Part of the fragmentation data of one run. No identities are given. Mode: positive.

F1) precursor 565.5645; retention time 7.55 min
282.2665 ... 999 / 310.2990 ... 866 / 309.3160 ... 220 / 327.3248 ... 208 / 283.2668 ... 195 / 311.2966 ... 187 /
299.2963 ... 176 / 158.9391 ... 162 / 281.2789 ... 145 / 563.3697 ... 128 / 184.8684 ... 95 / 284.2828 ... 73 /
237.1327 ... 55 / 395.1597 ... 55

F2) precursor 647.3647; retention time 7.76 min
647.3636 ... 999 / 158.9408 ... 16 / 608.4196 ... 11 / 175.0098 ... 10 / 645.5560 ... 9 / 226.9335 ... 9 /
644.5319 ... 9 / 645.3507 ... 9 / 645.4897 ... 9 / 336.1170 ... 8 / 172.9582 ... 8 / 307.1356 ... 8 /
205.0251 ... 7

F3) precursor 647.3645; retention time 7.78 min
647.3643 ... 999 / 608.4197 ... 30 / 645.5505 ... 20 / 645.4965 ... 20 / 645.3546 ... 14 / 172.9564 ... 12 /
226.9368 ... 11 / 184.8689 ... 10

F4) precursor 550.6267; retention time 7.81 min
550.6260 ... 999 / 298.3372 ... 37 / 270.2300 ... 29 / 90.9456 ... 28 / 181.0597 ... 23 / 279.1083 ... 17 /
172.9565 ... 17 / 293.1284 ... 17 / 548.4639 ... 15 / 132.9608 ... 13 / 237.0933 ... 13 / 547.3591 ... 13 /
295.1007 ... 13 / 111.0904 ... 12

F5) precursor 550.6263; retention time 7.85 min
550.6268 ... 999 / 298.3328 ... 47 / 123.0135 ... 25 / 184.8659 ... 24 / 279.1422 ... 22 / 90.9467 ... 22 /
547.3763 ... 22 / 309.1512 ... 21 / 158.9408 ... 20 / 270.2278 ... 18 / 179.0487 ... 14 / 271.2311 ... 14 /
71.0500 ... 14 / 80.9132 ... 13

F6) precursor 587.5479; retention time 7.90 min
587.5482 ... 999 / 519.2575 ... 330 / 520.2628 ... 129 / 585.4477 ... 117 / 585.5227 ... 57 / 158.9405 ... 48 /
474.3023 ... 40 / 176.9931 ... 37 / 184.8699 ... 33 / 585.3724 ... 33 / 349.8850 ... 30 / 418.2444 ... 29 /
181.0624 ... 28 / 209.0598 ... 25

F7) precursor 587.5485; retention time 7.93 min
587.5473 ... 999 / 519.2581 ... 424 / 520.2605 ... 142 / 585.4520 ... 120 / 585.5326 ... 42 / 172.9575 ... 38 /
585.3159 ... 37 / 90.9461 ... 32 / 474.3080 ... 26 / 184.8706 ... 25 / 205.0231 ... 22 / 529.4080 ... 21 /
158.9410 ... 21 / 217.0242 ... 20

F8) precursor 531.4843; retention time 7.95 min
531.4822 ... 999 / 90.9445 ... 117 / 158.9412 ... 96 / 175.0122 ... 76 / 529.2644 ... 68 / 529.3996 ... 63 /
226.9359 ... 56 / 176.9902 ... 45 / 529.3414 ... 41 / 132.9620 ... 36 / 223.0768 ... 31 / 395.1972 ... 30

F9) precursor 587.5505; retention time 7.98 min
587.5476 ... 999 / 519.2589 ... 413 / 520.2615 ... 114 / 585.4478 ... 100 / 521.2698 ... 33 / 214.9476 ... 32 /
158.9398 ... 30 / 437.1806 ... 28 / 184.8712 ... 26 / 176.9911 ... 24 / 90.9457 ... 24 / 184.9606 ... 23 /
585.5442 ... 22 / 301.1971 ... 19

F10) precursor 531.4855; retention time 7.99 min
531.4839 ... 999 / 158.9401 ... 172 / 90.9460 ... 117 / 226.9339 ... 106 / 529.3703 ... 102 / 529.2798 ... 68 /
181.0642 ... 56 / 329.1581 ... 40 / 191.0065 ... 34 / 175.0143 ... 32

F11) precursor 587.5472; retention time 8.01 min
587.5462 ... 999 / 519.2573 ... 350 / 585.4473 ... 193 / 520.2595 ... 191 / 585.5258 ... 89 / 158.9410 ... 44 /
521.2551 ... 39 / 209.0589 ... 34 / 176.9895 ... 26 / 226.9339 ... 25 / 329.1566 ... 25 / 243.9252 ... 25 /
175.0108 ... 24 / 313.1666 ... 24

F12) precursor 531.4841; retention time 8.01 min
531.4836 ... 999 / 529.4227 ... 79 / 158.9406 ... 70 / 226.9355 ... 58 / 90.9451 ... 50 / 175.0114 ... 45 /
529.3008 ... 41 / 529.3494 ... 38 / 191.0088 ... 37 / 237.0960 ... 35 / 473.3634 ... 29 / 148.9570 ... 28

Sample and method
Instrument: impact HD
This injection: run type: pooled QC
Project: Human Skin Microbiome Isolates
MassIVE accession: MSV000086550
